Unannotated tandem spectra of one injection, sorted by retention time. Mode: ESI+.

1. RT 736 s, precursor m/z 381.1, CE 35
372.4 <38>, 371.4 <70>, 363.2 <82>, 362.5 <10>, 353.3 <28>, 346.2 <7>, 345.5 <38>, 344.4 <18>, 326.2 <22>, 296.8 <4>, 294.5 <6>, 291.2 <84>, 290.5 <100>, 276.1 <9>, 272.9 <18>, 235.1 <20>, 219.0 <98>, 201.0 <49>

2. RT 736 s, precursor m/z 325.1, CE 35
320.0 <6>, 317.6 <4>, 308.0 <23>, 290.0 <100>, 289.4 <41>, 271.9 <80>, 270.2 <28>, 269.2 <35>, 268.0 <6>, 260.2 <6>, 259.5 <5>, 215.1 <3>, 163.9 <87>, 162.7 <73>, 146.0 <36>, 144.8 <25>, 127.9 <11>, 126.9 <20>

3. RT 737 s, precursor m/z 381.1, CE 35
363.2 <25>, 362.2 <13>, 345.3 <7>, 326.3 <8>, 296.4 <6>, 290.6 <100>, 244.3 <5>, 219.0 <74>, 200.9 <55>

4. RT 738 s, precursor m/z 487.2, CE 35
469.5 <89>, 407.2 <20>, 396.7 <11>, 379.2 <24>, 372.5 <16>, 337.3 <32>, 325.1 <100>, 316.0 <21>, 190.9 <15>

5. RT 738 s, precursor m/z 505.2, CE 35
496.9 <48>, 488.2 <100>, 461.8 <28>, 416.4 <27>, 373.4 <18>, 371.4 <23>, 352.2 <67>, 347.4 <10>, 335.3 <73>, 325.8 <32>, 324.9 <16>, 296.3 <10>, 282.5 <20>, 269.2 <11>, 239.1 <32>, 197.1 <55>, 174.7 <21>

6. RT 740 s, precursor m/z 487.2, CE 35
469.4 <41>, 431.3 <11>, 341.2 <12>, 340.0 <7>, 338.7 <17>, 324.9 <100>, 263.5 <10>, 189.1 <15>, 144.9 <5>

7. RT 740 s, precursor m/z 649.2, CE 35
632.7 <32>, 623.6 <9>, 530.2 <16>, 521.2 <26>, 489.3 <35>, 488.1 <21>, 428.5 <17>, 383.6 <25>, 339.3 <9>, 326.1 <61>, 325.1 <100>, 309.5 <42>, 308.2 <16>, 288.6 <19>, 278.4 <15>, 271.0 <29>, 230.0 <11>, 222.9 <14>

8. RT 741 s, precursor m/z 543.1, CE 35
483.0 <3>, 381.1 <100>, 363.1 <13>

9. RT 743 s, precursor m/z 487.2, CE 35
469.4 <72>, 452.1 <35>, 451.2 <49>, 450.1 <77>, 427.7 <55>, 372.2 <18>, 359.2 <53>, 325.0 <100>, 306.7 <27>, 275.3 <28>, 271.1 <71>, 221.1 <18>, 208.9 <55>, 205.3 <24>, 126.9 <62>

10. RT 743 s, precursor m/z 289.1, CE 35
271.1 <100>, 261.1 <12>, 259.1 <8>, 253.1 <49>, 243.1 <11>, 241.0 <11>, 228.9 <9>, 225.1 <9>, 210.9 <15>, 207.1 <7>, 199.0 <7>, 180.9 <6>, 168.9 <7>, 164.9 <10>, 144.8 <23>, 128.9 <6>, 127.0 <17>, 110.9 <6>

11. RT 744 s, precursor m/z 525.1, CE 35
363.1 <100>

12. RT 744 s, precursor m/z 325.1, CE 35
309.1 <9>, 290.8 <100>, 288.9 <16>, 273.0 <29>, 271.0 <10>, 260.8 <9>, 259.8 <4>, 258.7 <3>, 254.9 <6>, 224.9 <3>, 164.9 <4>, 162.8 <7>, 126.9 <7>

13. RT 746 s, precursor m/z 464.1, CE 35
446.1 <34>, 325.1 <100>, 306.9 <7>, 302.0 <21>, 288.8 <25>, 284.0 <32>, 266.3 <4>, 247.0 <4>, 241.0 <3>, 162.8 <8>

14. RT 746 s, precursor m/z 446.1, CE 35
428.3 <6>, 331.3 <10>, 325.0 <92>, 306.9 <13>, 288.9 <84>, 284.0 <100>, 271.1 <26>, 258.3 <10>, 253.0 <4>, 248.1 <6>, 240.9 <5>, 222.9 <12>, 198.8 <3>, 162.8 <19>, 144.8 <8>, 126.9 <7>

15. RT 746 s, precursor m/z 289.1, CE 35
271.1 <100>, 253.1 <55>, 241.0 <13>, 225.0 <11>, 223.1 <10>, 216.9 <9>, 211.0 <23>, 207.0 <10>, 199.0 <11>, 195.1 <8>, 181.0 <11>, 164.9 <11>, 163.0 <14>, 153.1 <9>, 145.0 <12>, 126.8 <43>, 108.8 <10>, 98.7 <9>

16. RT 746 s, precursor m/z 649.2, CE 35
621.2 <12>, 603.4 <4>, 525.3 <14>, 490.1 <10>, 489.2 <100>, 487.7 <5>, 471.4 <4>, 385.5 <10>, 363.0 <16>, 327.2 <12>, 326.6 <37>, 325.2 <13>, 324.5 <15>, 288.8 <5>, 272.0 <12>, 235.2 <7>, 222.9 <3>

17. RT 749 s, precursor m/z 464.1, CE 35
445.9 <48>, 324.9 <100>, 301.9 <26>, 288.9 <32>, 284.0 <39>, 270.9 <8>, 258.8 <5>, 162.9 <4>, 144.9 <4>

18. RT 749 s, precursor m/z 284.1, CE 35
266.0 <11>, 248.1 <100>, 230.0 <13>, 212.0 <6>, 200.0 <4>, 187.9 <61>, 163.9 <24>, 145.9 <25>, 121.9 <61>

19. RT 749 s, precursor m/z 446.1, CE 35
331.3 <7>, 324.9 <97>, 307.0 <7>, 288.9 <100>, 288.3 <8>, 284.1 <73>, 283.5 <13>, 271.0 <38>, 259.2 <8>, 258.6 <14>, 252.8 <19>, 222.9 <7>, 216.9 <4>, 187.9 <4>, 163.0 <13>, 144.9 <13>, 126.8 <6>

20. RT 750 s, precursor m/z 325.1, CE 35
309.0 <12>, 291.0 <100>, 290.3 <18>, 289.0 <18>, 273.0 <32>, 271.1 <6>, 270.4 <4>, 260.9 <14>, 260.1 <5>, 258.7 <5>, 255.1 <9>, 253.1 <3>, 249.1 <4>, 164.9 <5>, 163.9 <5>, 162.8 <9>, 144.9 <7>, 126.8 <5>

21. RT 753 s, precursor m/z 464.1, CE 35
445.9 <62>, 325.0 <100>, 302.0 <24>, 301.3 <4>, 288.8 <22>, 283.9 <41>, 271.0 <7>, 259.1 <5>, 253.0 <6>, 162.9 <4>

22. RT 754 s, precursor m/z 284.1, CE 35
266.1 <13>, 248.0 <100>, 230.0 <12>, 211.9 <4>, 200.0 <3>, 187.9 <58>, 164.0 <19>, 145.9 <20>, 121.9 <73>

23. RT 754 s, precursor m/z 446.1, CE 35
429.4 <4>, 331.2 <9>, 325.0 <96>, 289.1 <40>, 288.5 <26>, 287.5 <4>, 284.0 <100>, 271.0 <25>, 258.7 <10>, 253.0 <10>, 223.0 <8>, 163.0 <11>, 144.9 <6>

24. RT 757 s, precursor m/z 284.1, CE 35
266.1 <22>, 248.0 <80>, 230.1 <8>, 212.0 <3>, 187.9 <38>, 164.0 <13>, 146.0 <14>, 121.9 <100>

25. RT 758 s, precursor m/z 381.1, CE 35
363.3 <21>, 362.2 <4>, 291.1 <18>, 290.0 <20>, 219.1 <100>, 212.3 <8>, 201.0 <35>, 186.1 <3>

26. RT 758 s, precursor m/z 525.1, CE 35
363.1 <100>

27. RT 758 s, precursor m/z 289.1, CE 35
279.8 <8>, 271.1 <100>, 259.1 <6>, 253.0 <28>, 243.0 <17>, 241.0 <11>, 235.0 <9>, 229.0 <9>, 225.0 <12>, 223.0 <10>, 211.1 <12>, 206.9 <6>, 187.0 <6>, 165.0 <6>, 162.8 <7>, 144.9 <18>, 126.9 <26>, 108.9 <8>

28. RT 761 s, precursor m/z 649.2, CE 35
631.6 <3>, 630.5 <6>, 550.9 <6>, 486.4 <10>, 324.9 <100>, 307.1 <5>, 306.2 <5>, 289.0 <8>, 288.4 <7>, 241.1 <5>, 222.9 <5>, 211.0 <3>

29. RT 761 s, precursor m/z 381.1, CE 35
363.3 <33>, 362.6 <6>, 325.7 <3>, 308.6 <6>, 291.0 <14>, 289.7 <6>, 218.9 <100>, 209.5 <3>, 201.0 <20>, 172.1 <6>

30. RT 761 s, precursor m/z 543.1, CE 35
453.2 <7>, 381.1 <100>, 363.1 <10>

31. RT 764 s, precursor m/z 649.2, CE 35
630.9 <9>, 629.0 <9>, 612.3 <5>, 487.1 <21>, 486.4 <21>, 485.0 <4>, 468.8 <7>, 467.0 <5>, 396.9 <6>, 354.9 <6>, 325.0 <100>, 307.1 <16>, 306.1 <9>, 288.9 <38>, 270.8 <10>, 253.1 <4>, 229.1 <7>, 223.1 <9>

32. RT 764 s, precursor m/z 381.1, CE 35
363.1 <37>, 344.4 <6>, 327.2 <4>, 308.2 <8>, 293.2 <10>, 291.1 <29>, 290.0 <14>, 219.0 <100>, 200.9 <57>, 126.0 <4>

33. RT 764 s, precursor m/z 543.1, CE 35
453.2 <7>, 381.1 <100>, 370.8 <3>, 363.1 <9>

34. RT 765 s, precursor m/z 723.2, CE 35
705.1 <23>, 668.3 <7>, 659.8 <14>, 658.4 <7>, 625.2 <11>, 561.3 <13>, 543.3 <9>, 529.4 <9>, 499.3 <10>, 469.2 <8>, 405.8 <9>, 404.8 <19>, 381.1 <100>, 376.9 <19>, 366.1 <29>, 236.1 <9>, 235.1 <8>, 204.0 <24>

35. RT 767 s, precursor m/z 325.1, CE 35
308.0 <10>, 289.8 <100>, 272.0 <24>, 269.2 <13>, 260.1 <8>, 259.5 <10>, 254.0 <9>, 162.9 <7>, 145.9 <4>, 144.7 <4>, 128.0 <3>, 126.9 <4>

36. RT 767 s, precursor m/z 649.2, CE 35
631.1 <18>, 614.5 <7>, 601.3 <6>, 600.0 <19>, 577.6 <9>, 525.9 <10>, 487.2 <23>, 486.5 <11>, 469.2 <8>, 431.4 <12>, 365.3 <7>, 339.9 <9>, 324.9 <100>, 307.1 <20>, 306.0 <28>, 289.1 <49>, 288.1 <12>, 201.1 <8>

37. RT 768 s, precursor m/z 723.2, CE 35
723.3 <14>, 705.4 <44>, 663.1 <25>, 648.4 <12>, 632.8 <32>, 614.6 <10>, 602.9 <17>, 593.3 <41>, 561.4 <71>, 559.9 <9>, 551.0 <42>, 543.4 <23>, 528.7 <20>, 381.1 <100>, 363.0 <33>, 236.2 <36>, 235.2 <22>, 205.3 <36>

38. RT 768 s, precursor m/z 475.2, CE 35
458.3 <58>, 457.3 <100>, 444.9 <41>, 430.3 <35>, 395.0 <65>, 364.2 <26>, 347.4 <25>, 339.3 <32>, 329.3 <43>, 321.0 <56>, 314.2 <21>, 313.1 <52>, 312.2 <22>, 284.2 <46>, 245.5 <63>, 241.3 <28>, 211.2 <50>, 157.0 <94>

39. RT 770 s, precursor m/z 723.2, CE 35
706.2 <21>, 705.4 <74>, 704.6 <19>, 692.1 <39>, 642.1 <85>, 640.9 <17>, 625.0 <41>, 602.8 <28>, 596.0 <47>, 561.2 <65>, 542.9 <29>, 541.2 <21>, 513.2 <14>, 381.1 <100>, 369.1 <16>, 366.3 <39>, 268.4 <21>, 218.3 <35>

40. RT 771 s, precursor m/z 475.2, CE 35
465.6 <37>, 459.1 <26>, 457.1 <100>, 448.4 <24>, 429.2 <26>, 400.6 <33>, 387.7 <27>, 361.4 <33>, 353.3 <17>, 313.0 <49>, 303.3 <20>, 301.4 <22>, 295.0 <16>, 280.5 <27>, 249.0 <18>, 232.7 <40>, 172.3 <15>, 157.1 <17>

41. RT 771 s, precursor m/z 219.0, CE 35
202.0 <56>, 201.0 <100>, 200.0 <14>, 191.0 <10>, 184.0 <31>, 183.0 <13>, 181.9 <9>, 177.4 <5>, 175.1 <3>, 172.9 <17>, 161.1 <4>, 156.0 <11>, 147.9 <19>, 133.8 <12>, 129.9 <11>, 129.2 <4>, 88.8 <3>

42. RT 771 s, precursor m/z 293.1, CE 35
286.7 <37>, 285.2 <11>, 276.1 <13>, 275.1 <56>, 274.2 <47>, 272.8 <14>, 271.7 <13>, 268.7 <18>, 247.0 <11>, 237.1 <33>, 235.3 <11>, 232.0 <10>, 227.1 <13>, 205.2 <9>, 197.7 <14>, 160.0 <100>, 158.9 <21>, 132.9 <17>

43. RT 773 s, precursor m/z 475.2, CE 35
463.7 <100>, 459.4 <74>, 458.2 <62>, 457.0 <80>, 405.2 <26>, 386.4 <81>, 382.8 <26>, 361.7 <51>, 359.9 <27>, 357.0 <17>, 335.3 <34>, 313.0 <80>, 268.3 <25>, 252.4 <23>, 240.3 <21>, 229.0 <17>, 210.2 <20>, 175.3 <17>

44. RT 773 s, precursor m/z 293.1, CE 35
284.7 <17>, 283.4 <16>, 276.3 <22>, 275.1 <44>, 274.1 <19>, 261.5 <9>, 247.1 <21>, 245.2 <8>, 227.2 <9>, 225.9 <10>, 203.1 <16>, 202.3 <8>, 198.5 <13>, 184.1 <10>, 165.8 <14>, 160.0 <100>, 159.1 <28>, 145.0 <8>

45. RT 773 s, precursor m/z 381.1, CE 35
373.3 <7>, 364.3 <30>, 363.5 <11>, 348.7 <4>, 337.2 <7>, 322.1 <11>, 317.2 <6>, 309.4 <5>, 308.5 <11>, 298.0 <4>, 291.2 <8>, 262.0 <8>, 250.1 <4>, 220.0 <83>, 218.9 <60>, 202.0 <52>, 201.0 <100>, 138.0 <6>

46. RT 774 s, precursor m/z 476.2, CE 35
459.1 <34>, 458.0 <100>, 442.4 <36>, 414.3 <53>, 383.3 <32>, 361.5 <44>, 357.2 <49>, 344.1 <74>, 329.5 <35>, 324.8 <60>, 313.9 <83>, 311.7 <38>, 295.4 <62>, 289.0 <36>, 276.3 <27>, 262.3 <35>, 199.0 <26>, 134.0 <74>

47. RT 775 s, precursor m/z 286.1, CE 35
123.9 <100>

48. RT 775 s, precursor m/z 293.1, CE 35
284.2 <14>, 276.4 <9>, 275.1 <57>, 274.2 <8>, 267.6 <30>, 257.2 <12>, 256.2 <13>, 254.8 <19>, 233.0 <13>, 231.9 <8>, 223.3 <7>, 205.0 <7>, 202.3 <12>, 199.1 <8>, 160.1 <100>, 158.7 <11>, 131.9 <16>, 104.7 <7>

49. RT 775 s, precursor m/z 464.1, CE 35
446.3 <31>, 445.4 <28>, 410.4 <30>, 359.0 <13>, 343.0 <13>, 336.1 <14>, 324.9 <93>, 313.8 <10>, 308.3 <12>, 306.9 <22>, 301.7 <100>, 289.2 <43>, 283.8 <26>, 270.4 <17>, 240.3 <12>, 230.2 <18>, 162.9 <25>, 144.8 <17>

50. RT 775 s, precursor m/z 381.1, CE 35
373.2 <11>, 365.4 <4>, 364.3 <6>, 347.0 <14>, 278.3 <12>, 242.9 <3>, 234.8 <7>, 220.1 <86>, 219.1 <56>, 212.4 <6>, 202.0 <73>, 200.9 <100>, 110.6 <4>

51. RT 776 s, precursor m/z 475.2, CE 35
459.3 <28>, 458.2 <57>, 441.0 <28>, 440.2 <30>, 405.2 <12>, 397.7 <19>, 361.4 <20>, 348.1 <13>, 344.3 <21>, 329.5 <31>, 324.7 <47>, 314.7 <24>, 313.7 <95>, 306.2 <23>, 295.8 <100>, 288.9 <23>, 175.1 <20>, 134.0 <82>

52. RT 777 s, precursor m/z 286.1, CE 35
123.9 <100>

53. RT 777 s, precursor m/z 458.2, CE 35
449.7 <8>, 449.0 <6>, 441.3 <3>, 440.3 <100>, 439.6 <4>, 422.1 <9>, 404.1 <8>, 338.1 <3>, 319.2 <6>, 296.1 <29>, 277.9 <4>

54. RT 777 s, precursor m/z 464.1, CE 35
446.2 <42>, 445.4 <9>, 428.3 <8>, 419.3 <5>, 418.5 <14>, 343.1 <12>, 325.0 <91>, 324.3 <17>, 306.9 <7>, 301.9 <100>, 288.9 <24>, 288.2 <6>, 283.9 <72>, 258.9 <20>, 216.2 <5>, 193.8 <6>, 162.9 <27>, 144.9 <24>

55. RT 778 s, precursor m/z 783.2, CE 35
764.9 <26>, 748.0 <21>, 644.5 <18>, 621.4 <20>, 620.2 <100>, 612.1 <21>, 602.9 <24>, 486.8 <10>, 458.9 <13>, 457.9 <5>, 439.9 <6>, 423.4 <14>, 325.2 <39>, 297.0 <15>, 296.1 <57>, 279.0 <23>, 278.2 <20>, 276.2 <22>

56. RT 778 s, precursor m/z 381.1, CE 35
373.3 <4>, 364.0 <26>, 353.6 <6>, 324.2 <4>, 309.6 <5>, 308.1 <17>, 277.7 <4>, 277.1 <4>, 267.0 <5>, 220.1 <100>, 219.0 <66>, 214.2 <6>, 201.9 <73>, 200.9 <71>, 165.7 <6>, 128.9 <4>

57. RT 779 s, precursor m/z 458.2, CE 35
440.1 <100>, 422.0 <23>, 372.0 <8>, 338.3 <3>, 296.1 <61>, 294.8 <3>, 278.2 <22>, 243.5 <3>, 144.9 <4>, 133.9 <7>

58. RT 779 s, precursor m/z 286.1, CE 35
123.9 <100>

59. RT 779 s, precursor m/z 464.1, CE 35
445.9 <16>, 342.8 <17>, 324.9 <100>, 323.8 <4>, 306.8 <16>, 301.9 <71>, 301.2 <10>, 289.0 <36>, 288.4 <9>, 283.9 <59>, 276.7 <9>, 258.7 <17>, 162.9 <22>, 144.9 <13>

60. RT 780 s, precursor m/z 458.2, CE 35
450.8 <14>, 441.2 <100>, 440.6 <37>, 431.3 <8>, 423.4 <13>, 405.2 <8>, 371.2 <20>, 353.3 <13>, 338.3 <10>, 325.2 <7>, 309.6 <21>, 297.1 <61>, 296.0 <15>, 283.2 <8>, 278.1 <7>, 226.2 <10>, 204.9 <9>, 132.9 <7>

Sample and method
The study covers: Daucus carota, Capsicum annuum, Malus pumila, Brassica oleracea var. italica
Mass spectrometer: LTQ-FT (Thermo Fisher Scientific)
Sample: isolate: KDRI2022_SE62_KP009; tissue: fruit; organism: Capsicum annuum
Dataset: LC-MS analysis of 15 vegetables and fruits
Accession: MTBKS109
